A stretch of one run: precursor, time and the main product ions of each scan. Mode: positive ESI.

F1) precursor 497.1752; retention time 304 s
125.087 3
135.079 4
177.097 2
261.110 7
293.176 3
381.098 3
463.296 3
464.348 3
495.249 2
497.177 100

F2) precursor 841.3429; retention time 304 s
133.063 8
143.083 10
157.100 9
167.083 8
173.093 7
183.122 7
205.103 7
221.127 9
481.218 9
841.348 100

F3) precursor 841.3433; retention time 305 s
129.065 8
157.097 8
193.107 13
279.169 11
341.114 14
481.210 13
539.366 8
541.239 8
661.272 9
841.348 100

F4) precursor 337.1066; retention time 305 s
115.047 4
126.101 4
135.120 4
170.078 4
183.109 4
235.081 4
271.080 4
301.220 4
335.217 15
337.103 100

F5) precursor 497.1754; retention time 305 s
139.075 4
183.103 4
239.083 5
261.111 15
262.110 5
281.192 4
477.267 6
495.270 5
495.298 7
497.177 100

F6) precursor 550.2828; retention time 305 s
131.083 19
173.130 51
174.135 18
233.152 100
234.153 15
473.238 33
474.236 17
475.240 25
547.323 19
548.374 31

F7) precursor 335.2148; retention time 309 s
142.095 20
149.059 31
150.060 30
160.053 21
184.070 22
203.059 20
237.112 23
317.204 22
333.202 56
335.218 100

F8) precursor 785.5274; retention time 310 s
268.262 100
269.265 20
371.326 69
372.329 17

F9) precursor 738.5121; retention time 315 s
242.246 4
278.283 8
279.284 5
306.277 5
308.293 31
309.295 7
326.305 7
343.259 8
344.314 100
345.318 33

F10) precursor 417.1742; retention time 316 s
107.086 22
119.084 100
135.078 34
138.052 24
189.108 25
263.135 26
399.238 25
401.212 93
415.208 43
415.279 26

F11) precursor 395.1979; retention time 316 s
105.032 20
123.039 14
161.106 11
177.089 100
178.095 12
183.099 12
195.098 14
273.173 16
357.226 15
377.190 12

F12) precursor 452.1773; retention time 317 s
141.089 5
155.069 18
195.122 5
251.079 25
273.063 7
291.077 9
361.111 10
449.292 8
450.336 6
452.179 100

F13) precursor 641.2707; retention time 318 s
91.052 14
143.085 13
157.103 15
163.076 12
282.275 11
299.119 11
299.144 12
331.188 12
639.348 12
641.276 100

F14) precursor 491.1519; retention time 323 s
105.032 12
149.059 15
249.041 3
334.095 100
335.099 10
371.079 6
389.088 3
475.105 17
476.108 3

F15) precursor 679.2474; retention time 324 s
107.084 4
163.073 6
164.077 4
337.103 55
338.109 11
365.135 100
366.141 23
367.138 7
661.429 4
676.348 4

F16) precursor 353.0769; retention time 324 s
105.035 21
109.101 12
117.002 9
119.086 9
149.092 12
334.308 23
335.227 11
335.319 10
351.115 26
351.337 100

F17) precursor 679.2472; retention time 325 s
121.065 4
223.132 4
245.148 4
337.102 55
338.107 12
339.108 4
365.134 100
366.136 17
367.144 6
677.363 4

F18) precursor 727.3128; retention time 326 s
117.068 9
133.098 7
142.071 7
145.101 12
155.081 11
411.229 9
553.326 8
646.316 7
709.467 7
727.316 100

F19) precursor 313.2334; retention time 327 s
105.032 24
149.059 100
150.062 8
277.218 4
293.209 4
294.217 3
295.223 4
311.120 7

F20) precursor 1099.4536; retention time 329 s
680.319 14
739.327 15
799.351 22
919.380 23
920.388 19
980.416 14
1095.506 14
1096.482 17
1096.523 15
1099.453 100

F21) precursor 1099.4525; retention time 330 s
117.066 16
129.068 24
131.086 18
167.081 19
233.137 16
417.250 25
919.382 17
979.419 17
1094.503 19
1099.449 100

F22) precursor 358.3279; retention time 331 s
105.033 34
106.035 11
129.064 25
130.047 28
147.073 22
163.073 100
292.298 8
322.309 34
323.315 14
340.315 9

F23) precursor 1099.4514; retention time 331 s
131.085 11
357.222 9
679.305 11
739.322 18
799.357 10
859.377 13
919.385 9
979.414 15
1096.511 10
1099.454 100

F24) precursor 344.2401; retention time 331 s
102.052 15
105.031 58
105.128 9
130.049 16
148.058 44
163.073 100
164.081 13
193.124 14
229.090 8
291.192 10

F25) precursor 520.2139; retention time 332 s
99.041 14
105.032 27
149.058 100
150.061 24
163.079 14
193.084 32
261.103 13
277.139 14
293.099 65
337.128 39

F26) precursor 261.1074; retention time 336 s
92.990 7
116.055 8
178.997 7
207.137 7
216.181 7
217.131 7
256.152 7
258.275 7
259.099 11
261.108 100

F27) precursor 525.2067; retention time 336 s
125.099 4
185.126 3
250.164 4
263.216 3
267.159 4
305.100 4
409.290 3
489.348 5
509.374 3
525.208 100

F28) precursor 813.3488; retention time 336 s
105.067 9
117.068 7
129.071 7
195.112 14
251.177 13
453.225 9
733.374 8
809.394 9
810.395 8
813.351 100

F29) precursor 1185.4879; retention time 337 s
705.326 14
945.409 18
946.421 15
1005.435 17
1006.436 16
1065.451 25
1066.463 22
1125.474 13
1126.483 15
1185.492 100

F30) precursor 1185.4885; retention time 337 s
765.361 16
825.366 20
885.384 20
945.403 23
1005.434 21
1065.461 28
1066.458 16
1125.455 25
1126.467 18
1185.492 100

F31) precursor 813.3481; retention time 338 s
93.065 10
96.091 10
129.067 20
225.019 12
251.179 13
461.034 12
732.356 19
809.477 12
811.425 11
813.350 100

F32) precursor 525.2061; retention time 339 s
155.109 9
199.104 6
213.102 7
225.078 7
267.153 8
295.189 9
323.226 10
453.328 8
473.354 7
525.208 100

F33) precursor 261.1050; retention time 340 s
99.046 62
180.955 75
183.181 72
190.088 100
206.128 87
215.060 87
233.149 66
241.075 66
241.131 94
259.103 66

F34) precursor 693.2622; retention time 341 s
163.111 14
337.103 20
351.119 100
352.123 30
352.245 13
365.135 87
366.139 50
435.280 12
676.493 11
691.364 14

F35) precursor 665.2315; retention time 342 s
168.108 5
183.109 6
213.134 6
337.103 100
338.103 21
339.108 6
351.118 71
352.121 29
353.359 6
661.416 7

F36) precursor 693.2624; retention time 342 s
129.068 9
195.079 7
351.119 65
352.121 20
353.129 8
365.135 100
366.135 10
423.303 8
434.324 9
659.429 8

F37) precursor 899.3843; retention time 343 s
105.068 20
107.080 8
141.068 8
173.091 10
193.106 10
277.196 13
401.208 8
599.280 10
818.381 9
899.390 100

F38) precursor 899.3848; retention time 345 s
129.067 9
131.084 8
159.078 9
221.130 8
296.287 17
337.213 9
372.337 9
599.281 11
895.443 9
899.388 100

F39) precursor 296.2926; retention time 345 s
95.087 9
99.048 9
107.084 9
115.064 10
139.078 9
175.142 10
195.054 10
279.229 17
283.210 9
296.294 100

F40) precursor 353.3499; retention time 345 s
139.108 6
245.224 11
259.203 6
296.290 8
321.234 7
334.209 6
336.322 46
337.327 8
351.210 9
353.350 100

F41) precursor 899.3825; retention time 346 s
211.142 9
397.238 16
421.342 10
458.263 14
480.247 9
539.263 9
818.402 11
895.428 9
896.456 9
899.387 100

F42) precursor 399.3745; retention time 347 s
107.086 5
135.116 9
205.053 4
213.035 4
239.146 5
296.293 100
297.296 26
298.300 7
327.069 5
397.265 8

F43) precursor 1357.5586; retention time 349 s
616.341 9
1177.509 27
1178.510 13
1237.528 31
1238.518 19
1239.562 13
1297.550 33
1298.547 20
1353.596 18
1357.569 100

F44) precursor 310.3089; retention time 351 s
109.099 3
141.087 3
275.199 5
280.298 13
281.297 4
285.130 3
291.197 5
292.298 6
293.299 6
310.310 100

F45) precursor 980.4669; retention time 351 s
145.097 75
303.211 43
328.319 66
363.229 52
445.224 42
543.285 42
603.324 43
903.416 100
904.429 41
980.469 79

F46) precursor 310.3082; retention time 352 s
109.097 3
123.076 3
125.058 6
193.122 4
280.298 12
291.196 5
292.299 4
293.210 9
293.286 3
310.309 100

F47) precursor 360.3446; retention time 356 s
105.032 16
163.074 100
164.076 11
360.346 11

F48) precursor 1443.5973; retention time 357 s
1203.526 19
1204.504 16
1263.536 27
1323.570 33
1324.571 26
1383.579 39
1384.590 48
1385.594 30
1440.623 18
1443.600 100

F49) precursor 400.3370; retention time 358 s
113.027 7
129.079 8
130.084 6
160.993 8
175.111 9
239.243 12
245.145 7
287.171 6
341.271 8
400.341 100

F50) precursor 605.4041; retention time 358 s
102.066 11
117.087 10
261.108 37
277.212 15
293.207 18
337.099 39
365.134 100
366.135 45
367.145 22
605.401 54

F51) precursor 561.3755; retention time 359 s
123.081 16
165.095 13
335.235 11
353.212 11
552.867 26
553.370 14
553.861 12
555.848 11
559.470 12
561.378 100

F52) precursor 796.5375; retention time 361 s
119.082 8
121.061 5
233.126 6
357.048 5
365.136 6
537.157 6
667.407 6
779.523 15
793.428 6
796.539 100

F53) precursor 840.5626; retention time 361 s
107.047 11
169.104 12
201.132 9
222.114 10
235.142 9
495.087 14
660.414 10
774.406 11
823.539 16
840.569 100

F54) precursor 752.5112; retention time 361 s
233.192 9
365.136 22
366.134 7
397.243 7
451.238 8
454.227 9
484.241 7
735.489 15
736.495 10
752.515 100

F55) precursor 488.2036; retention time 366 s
105.031 37
163.076 11
177.088 13
226.085 16
257.066 36
275.076 27
313.265 9
317.132 100
318.134 13
457.175 40

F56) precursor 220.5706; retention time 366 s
105.032 84
160.989 22
163.073 42
164.078 16
178.998 16
197.012 30
200.054 14
209.063 100
215.019 18
218.069 27

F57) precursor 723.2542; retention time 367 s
102.055 3
130.048 5
148.058 8
163.074 6
362.127 11
381.108 100
382.111 22
383.109 6
384.273 33
385.275 8

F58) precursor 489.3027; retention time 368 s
163.071 17
215.054 14
239.237 49
240.240 18
313.271 54
317.130 17
320.134 12
338.041 11
471.302 13
489.305 100

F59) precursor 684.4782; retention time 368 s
133.106 6
137.129 7
187.110 6
294.315 24
324.324 100
325.328 26
342.335 98
343.335 20
362.117 9
682.348 6

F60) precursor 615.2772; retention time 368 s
177.090 59
201.110 47
362.127 100
401.212 46
444.205 61
444.711 38
595.309 38
596.311 42
612.334 34
613.342 24

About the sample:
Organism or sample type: Homo sapiens
MS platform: maXis
Study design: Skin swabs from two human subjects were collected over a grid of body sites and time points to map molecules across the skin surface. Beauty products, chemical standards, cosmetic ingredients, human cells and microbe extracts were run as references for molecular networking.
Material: skin swab
Title: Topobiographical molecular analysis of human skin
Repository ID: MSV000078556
